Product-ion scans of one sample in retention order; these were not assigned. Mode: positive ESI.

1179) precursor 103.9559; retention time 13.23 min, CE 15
103.133	999

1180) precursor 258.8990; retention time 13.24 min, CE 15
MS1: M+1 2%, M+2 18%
192.186	999
217.140	749
178.075	606
191.091	571
204.151	518
202.110	500
228.124	464
150.075	446
148.077	428
218.166	428

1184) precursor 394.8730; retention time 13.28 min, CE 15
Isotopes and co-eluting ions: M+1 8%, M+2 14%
122.927	999
156.202	683
183.970	598
177.189	584
101.970	569
129.863	555
272.153	555
284.970	555
258.041	541
348.921	541

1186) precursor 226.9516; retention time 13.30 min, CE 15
147.073	999
214.114	918
173.095	872
169.075	856
213.115	816
125.074	693
125.018	652
111.117	550
157.088	469
167.072	428

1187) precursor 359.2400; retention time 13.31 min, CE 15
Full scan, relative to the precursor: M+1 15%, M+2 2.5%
359.241	999
183.174	50
255.103	49
280.079	40
213.111	39
279.139	36
237.102	35
182.086	32
160.087	31
223.126	31

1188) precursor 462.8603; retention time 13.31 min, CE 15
106.952	999
122.924	363
124.923	358
391.841	232
153.992	218
202.896	199
337.172	199
174.938	185
190.913	184
242.926	158

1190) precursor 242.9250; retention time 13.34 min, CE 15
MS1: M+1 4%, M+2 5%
136.085	999
191.145	958
152.047	918
165.109	895
202.119	895
193.812	853
215.129	853
103.926	812
135.119	770
104.140	749

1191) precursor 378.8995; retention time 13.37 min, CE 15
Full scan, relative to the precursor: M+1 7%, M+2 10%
321.154	999
154.968	660
146.085	571
169.078	550
252.128	518
173.072	446
251.132	446
264.120	446
361.263	410
271.164	392

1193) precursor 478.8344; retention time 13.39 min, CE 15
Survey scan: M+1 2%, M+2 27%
122.924	999
140.069	272
232.110	229
371.163	212
124.924	170
231.123	142
207.126	118
356.219	115
274.134	107
122.894	102

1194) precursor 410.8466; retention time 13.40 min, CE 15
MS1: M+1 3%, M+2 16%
124.087	999
122.926	578
125.072	378
232.107	313
166.100	270
125.089	262
189.111	254
132.988	212
371.159	187
229.144	182

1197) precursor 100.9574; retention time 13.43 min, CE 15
100.112	999

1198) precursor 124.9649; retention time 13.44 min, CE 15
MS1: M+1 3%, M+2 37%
115.992	999

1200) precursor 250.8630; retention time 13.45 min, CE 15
171.926	999
232.853	999
119.874	914
163.972	808
137.007	701
142.896	680
168.065	680
186.916	680
213.118	680
125.901	659

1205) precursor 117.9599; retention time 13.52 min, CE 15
118.086	999

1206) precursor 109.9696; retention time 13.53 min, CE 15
101.962	999

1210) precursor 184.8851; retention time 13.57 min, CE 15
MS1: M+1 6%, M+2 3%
101.949	999
143.137	599
101.959	511
129.934	444
119.068	333

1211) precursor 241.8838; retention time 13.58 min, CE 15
235.166	999
156.980	877
161.107	693
199.085	693
114.958	503
120.955	469
119.965	405
116.975	400
138.878	387
168.871	387

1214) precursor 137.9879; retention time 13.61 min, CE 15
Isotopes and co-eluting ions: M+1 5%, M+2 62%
126.958	999
123.867	750
132.937	663
133.952	599
126.927	444
106.061	333

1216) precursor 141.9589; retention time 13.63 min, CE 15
100.956	999
102.953	999

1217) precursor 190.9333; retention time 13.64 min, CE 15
177.197	999
110.971	247
131.965	215
150.915	140
150.974	140
164.032	118
107.932	97
132.906	97
125.966	91
107.962	81

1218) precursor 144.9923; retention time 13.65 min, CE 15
112.952	999

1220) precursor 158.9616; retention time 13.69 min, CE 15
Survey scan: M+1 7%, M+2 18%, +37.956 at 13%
130.011	999
120.037	922
103.008	897
137.036	763
135.970	615
156.185	538
128.029	512
150.856	461
140.929	435
144.008	410

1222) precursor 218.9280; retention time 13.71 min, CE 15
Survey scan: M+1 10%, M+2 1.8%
136.931	999
138.964	612
196.228	512
133.912	398
203.977	375
140.905	284
217.086	284
193.084	261
160.862	250
160.941	250

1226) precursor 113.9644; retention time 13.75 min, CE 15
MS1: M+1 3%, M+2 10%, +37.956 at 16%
111.164	999
109.271	630
108.513	624
109.187	599
110.381	466

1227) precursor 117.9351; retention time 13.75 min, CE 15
118.087	999

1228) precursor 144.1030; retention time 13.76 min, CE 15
102.056	999

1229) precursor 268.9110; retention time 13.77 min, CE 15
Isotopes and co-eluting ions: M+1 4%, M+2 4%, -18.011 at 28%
132.906	999
126.880	562
150.918	536
166.935	495
208.890	427
167.914	407
214.136	281
212.868	271
223.823	271
169.929	242

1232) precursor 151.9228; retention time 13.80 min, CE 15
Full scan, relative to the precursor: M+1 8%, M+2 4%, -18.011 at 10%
113.962	999
113.967	669
149.125	577
141.049	482
119.997	378
126.832	367
125.014	210
111.970	178
105.952	157
114.970	157

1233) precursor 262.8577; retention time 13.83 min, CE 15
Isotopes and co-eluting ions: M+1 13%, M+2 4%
132.904	999
133.913	908
151.924	725
202.247	369
156.887	290
149.906	280
149.926	190
167.915	190
150.912	172
203.809	161

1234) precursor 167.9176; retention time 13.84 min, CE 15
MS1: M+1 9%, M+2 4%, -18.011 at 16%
108.958	999
144.082	999
113.961	908
112.955	726
152.058	681

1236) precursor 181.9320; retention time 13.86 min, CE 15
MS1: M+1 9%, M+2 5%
141.961	999
117.060	819
140.988	640
141.982	589
171.077	538
124.896	481
101.933	461
170.013	410

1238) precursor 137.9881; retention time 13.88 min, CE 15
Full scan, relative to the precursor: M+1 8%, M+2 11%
103.103	999
117.057	999
107.912	841
126.070	789

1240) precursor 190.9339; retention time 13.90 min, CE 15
150.917	999
132.902	467
134.895	465
165.925	403
135.042	338
113.951	269
134.905	258
115.973	242

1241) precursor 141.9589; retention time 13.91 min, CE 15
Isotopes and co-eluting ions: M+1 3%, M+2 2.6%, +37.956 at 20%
100.958	999

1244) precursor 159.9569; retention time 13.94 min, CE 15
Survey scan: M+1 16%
113.872	999
126.945	681
137.125	659
126.143	636
113.967	522
105.928	386
143.880	318

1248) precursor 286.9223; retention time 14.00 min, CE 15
209.876	999
227.882	502
172.865	443
128.871	355
132.905	266
120.976	236
210.871	225
164.918	207
247.881	201
182.987	177

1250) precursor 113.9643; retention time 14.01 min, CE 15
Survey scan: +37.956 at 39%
103.896	999
110.090	951

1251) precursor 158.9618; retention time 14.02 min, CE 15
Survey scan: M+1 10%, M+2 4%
100.959	999
143.077	949
121.960	749

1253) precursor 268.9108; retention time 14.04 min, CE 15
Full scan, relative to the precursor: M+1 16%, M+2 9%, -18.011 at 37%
149.906	999
132.903	679
166.873	640
210.882	551
148.910	522
167.873	461
166.932	448
191.932	448
133.914	437
130.910	423

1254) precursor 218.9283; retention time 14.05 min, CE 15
118.922	999
177.048	872
185.120	545
132.907	464
208.961	400
113.946	363
149.904	361
111.000	345
145.964	327
130.908	309

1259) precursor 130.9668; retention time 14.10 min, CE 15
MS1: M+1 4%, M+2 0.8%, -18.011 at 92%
112.955	999
126.960	999

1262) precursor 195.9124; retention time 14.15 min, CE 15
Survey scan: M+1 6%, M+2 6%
178.933	999
113.964	956
120.956	717
158.884	630
106.125	586
122.088	543
138.963	500
112.949	413
175.970	413
102.925	383

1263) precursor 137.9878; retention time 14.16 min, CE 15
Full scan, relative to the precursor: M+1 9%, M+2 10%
102.317	999

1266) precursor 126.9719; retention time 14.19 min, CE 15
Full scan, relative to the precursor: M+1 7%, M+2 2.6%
118.874	999

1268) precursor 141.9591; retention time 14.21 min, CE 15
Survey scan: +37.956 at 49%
136.047	999
117.946	730
139.182	730
119.970	692

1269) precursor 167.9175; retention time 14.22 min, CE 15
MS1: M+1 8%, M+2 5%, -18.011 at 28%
112.955	999
125.972	475
164.286	380

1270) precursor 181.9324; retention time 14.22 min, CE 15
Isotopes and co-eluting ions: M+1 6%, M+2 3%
103.934	999
132.904	942
143.035	828
118.964	675
127.864	654
118.921	563
116.933	485
114.962	457
145.130	400

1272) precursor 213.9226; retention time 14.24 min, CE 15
133.913	999
118.975	545
190.929	439
134.892	379
101.941	328
149.907	318
209.872	303
150.909	272
178.001	272
131.949	242

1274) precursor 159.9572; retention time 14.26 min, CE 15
120.142	999
109.085	866
147.886	708
118.095	624
147.020	624
117.137	583

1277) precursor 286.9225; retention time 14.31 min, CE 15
209.878	999
209.872	886
212.872	283
245.895	221
210.884	184
111.889	179
201.890	174
211.869	170
188.904	165
258.037	160

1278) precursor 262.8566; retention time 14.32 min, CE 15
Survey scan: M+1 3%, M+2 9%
133.912	999
151.923	859
132.902	344
190.936	250
141.920	222
190.915	205
193.929	205
134.920	142
134.147	139
128.877	139

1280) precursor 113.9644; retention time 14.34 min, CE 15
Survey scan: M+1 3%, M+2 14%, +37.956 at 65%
105.784	999
100.153	869

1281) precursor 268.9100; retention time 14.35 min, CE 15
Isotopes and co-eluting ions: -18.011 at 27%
167.940	999
210.881	982
132.902	913
138.985	740
148.923	706
230.883	672
187.875	586
222.845	568
151.923	534
165.843	500

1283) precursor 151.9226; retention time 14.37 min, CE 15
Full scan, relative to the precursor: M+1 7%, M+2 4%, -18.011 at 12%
113.966	999

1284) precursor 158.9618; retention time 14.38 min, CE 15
117.070	999
132.082	966
114.788	633
117.936	500

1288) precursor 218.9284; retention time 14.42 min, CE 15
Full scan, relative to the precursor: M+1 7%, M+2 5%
165.958	999
115.056	980
118.921	792
124.937	735
154.942	622
132.903	547
146.893	528
130.987	391
185.117	358
190.073	358

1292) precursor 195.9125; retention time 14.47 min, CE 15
168.091	999
116.925	707
170.140	511
164.191	444
115.984	422
138.946	400
140.961	333
161.128	333
144.954	311

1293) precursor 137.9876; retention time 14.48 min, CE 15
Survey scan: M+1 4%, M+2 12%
133.806	999

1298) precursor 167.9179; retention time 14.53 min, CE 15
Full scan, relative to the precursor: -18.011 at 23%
129.997	999
129.851	851
122.988	814
157.022	740
140.945	703
107.932	555
154.033	555
100.018	518

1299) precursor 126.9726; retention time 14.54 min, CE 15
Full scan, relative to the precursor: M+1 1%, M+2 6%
108.150	999
111.966	517

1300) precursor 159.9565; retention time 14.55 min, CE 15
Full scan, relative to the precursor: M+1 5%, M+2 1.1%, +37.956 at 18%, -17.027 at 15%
152.193	999
114.960	327

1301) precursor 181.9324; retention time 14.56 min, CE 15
157.007	999
156.376	575
102.023	516
138.008	483

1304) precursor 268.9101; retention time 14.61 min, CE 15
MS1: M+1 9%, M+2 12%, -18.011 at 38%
132.905	999
166.937	653
145.111	410
219.233	359
211.202	346
169.921	320
173.077	320
190.928	307
212.867	295
217.885	295

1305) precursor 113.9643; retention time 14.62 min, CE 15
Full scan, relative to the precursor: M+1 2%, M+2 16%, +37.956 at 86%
113.962	999

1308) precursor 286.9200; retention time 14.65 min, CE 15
209.873	999
154.054	129
210.880	100
229.870	96
245.895	94
211.869	85
246.856	77
210.871	63
174.902	58
149.905	56

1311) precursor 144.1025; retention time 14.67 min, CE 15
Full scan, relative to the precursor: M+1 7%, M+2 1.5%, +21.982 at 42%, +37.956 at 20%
144.101	999

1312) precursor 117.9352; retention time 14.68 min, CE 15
118.089	999

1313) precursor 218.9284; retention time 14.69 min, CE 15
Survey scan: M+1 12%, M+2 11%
118.922	999
116.911	494
127.160	435
133.913	423
143.075	306
168.926	306
119.155	259
160.937	247
102.912	223
174.941	223

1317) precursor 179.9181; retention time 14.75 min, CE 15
163.021	999
172.554	677
148.054	516
139.126	451

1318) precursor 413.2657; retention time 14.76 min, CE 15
326.282	999
267.842	955
311.837	777
369.832	733
166.082	666
260.835	555
339.831	533
191.868	511
128.895	488
265.804	444

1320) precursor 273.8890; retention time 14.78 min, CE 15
132.903	999
167.918	902
144.865	516
133.911	512
164.080	467
165.922	434
187.857	419
151.921	403
231.936	403
150.917	390

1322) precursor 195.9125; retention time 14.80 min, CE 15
116.928	999
103.934	848
118.922	818
118.964	818
158.978	787
154.945	757
123.883	726
138.964	726
136.903	636
178.060	636

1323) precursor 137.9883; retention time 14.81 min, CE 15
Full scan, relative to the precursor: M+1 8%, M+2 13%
120.983	999
112.154	764
115.064	675
100.957	400

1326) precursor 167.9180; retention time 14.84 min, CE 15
132.904	999

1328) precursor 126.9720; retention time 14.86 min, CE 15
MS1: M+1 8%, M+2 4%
105.813	999
107.317	683
118.172	605
111.111	500
115.594	500
124.346	447
102.568	421
121.567	417
113.824	413

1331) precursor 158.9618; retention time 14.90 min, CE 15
103.008	999
153.971	699

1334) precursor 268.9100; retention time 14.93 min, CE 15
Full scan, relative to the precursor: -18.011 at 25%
130.909	999
149.905	999
157.877	980
210.876	951
132.907	922
198.929	845
196.806	807
168.925	730
214.265	711
115.153	596

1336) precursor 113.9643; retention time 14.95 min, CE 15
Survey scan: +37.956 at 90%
100.314	999

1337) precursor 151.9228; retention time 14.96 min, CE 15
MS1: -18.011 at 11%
112.483	999
113.968	599
100.890	559

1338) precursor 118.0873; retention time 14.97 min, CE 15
118.086	999

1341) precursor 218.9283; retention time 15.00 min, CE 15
118.922	999
136.931	456
134.905	349
149.903	281
202.077	252
132.902	223
168.924	223
186.870	223
136.022	203
133.912	202

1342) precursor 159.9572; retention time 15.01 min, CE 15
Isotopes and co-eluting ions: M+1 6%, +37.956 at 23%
120.089	999
130.299	919
108.082	799

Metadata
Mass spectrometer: Waters SYNAPT G2-S
